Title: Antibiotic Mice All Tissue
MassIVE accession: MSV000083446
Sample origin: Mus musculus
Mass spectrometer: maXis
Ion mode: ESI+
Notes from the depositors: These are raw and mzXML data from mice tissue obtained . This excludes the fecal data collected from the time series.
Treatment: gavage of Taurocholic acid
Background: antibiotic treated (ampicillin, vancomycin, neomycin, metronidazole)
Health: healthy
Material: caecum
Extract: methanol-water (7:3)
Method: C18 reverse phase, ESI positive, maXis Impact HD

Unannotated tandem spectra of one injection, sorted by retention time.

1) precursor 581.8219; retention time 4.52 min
strong (>30%): 185.166 213.159
medium (5-30%): 259.111 263.140 175.114 228.136 327.198 474.278 199.147 288.202 120.085 177.055 235.118 493.235 136.076 129.104 116.072 293.212

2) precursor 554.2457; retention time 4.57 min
strong (>30%): 554.250
medium (5-30%): 148.005 536.242 146.059 177.052 203.109 267.160 242.195 110.062 519.230 227.179 201.152 171.081 175.113 379.250 173.120 204.068 193.123

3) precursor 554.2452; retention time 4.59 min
strong (>30%): 554.244
medium (5-30%): 249.155 518.222 126.024 146.065 536.228 295.173 337.248 173.129 147.047 412.244 149.078 149.095 251.180 187.114 133.087 356.118 143.102

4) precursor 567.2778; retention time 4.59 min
strong (>30%): 261.121
medium (5-30%): 162.054 116.072 262.122 197.105 192.061 259.110 159.095 565.383 164.072 177.126 286.084 565.329 516.217 190.053 225.097 165.059 155.106

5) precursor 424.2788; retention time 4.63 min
strong (>30%): 213.122
medium (5-30%): 147.045 191.067 177.053 184.158 214.129 323.088 116.071 147.079 178.054 117.034 263.066 119.084 299.118 306.081 151.111 163.068 190.091

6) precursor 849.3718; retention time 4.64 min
strong (>30%): 177.054 439.182 615.233 323.090
medium (5-30%): 147.045 585.220 411.192 440.184 557.219 178.057 326.230 441.205 616.232 207.061 218.118 229.155 586.213 341.107

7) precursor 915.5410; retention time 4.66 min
strong (>30%): 326.233 308.223
medium (5-30%): 327.235 207.068 132.104 295.238 263.138 213.126 215.140 177.051 229.148 148.060 362.209 116.068 511.308 209.080 263.220 329.096

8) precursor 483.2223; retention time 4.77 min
strong (>30%): 151.075
medium (5-30%): 191.106 175.074 152.078 289.179 217.085 177.090 192.111 271.169
weak (<5%): 247.094 141.020 261.184

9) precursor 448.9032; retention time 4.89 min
strong (>30%): 136.075 201.122
medium (5-30%): 159.092 267.110 156.078 116.068 110.070 249.158 380.195 120.082 147.043 160.094 86.097 170.058 249.092 406.311 157.096 111.078

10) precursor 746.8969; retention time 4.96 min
strong (>30%): 199.177 227.176
medium (5-30%): 502.336 531.334 326.238 530.339 383.253 200.182 318.186 623.270 244.131 417.243 285.155 311.186 431.265 327.242 685.295 482.217

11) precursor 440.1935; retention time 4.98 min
strong (>30%): 177.053
medium (5-30%): 145.027 178.056 325.108 351.081 117.031 307.095 146.031
weak (<5%): 116.070 201.052 149.059 115.087 293.210 352.085 247.122 326.115 440.191 293.081

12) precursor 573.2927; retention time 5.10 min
strong (>30%): 283.164
medium (5-30%): 263.138 170.081 311.157 284.167 239.140 120.082 116.071 204.103 285.173
weak (<5%): 312.158 264.136 265.153 172.094 205.104
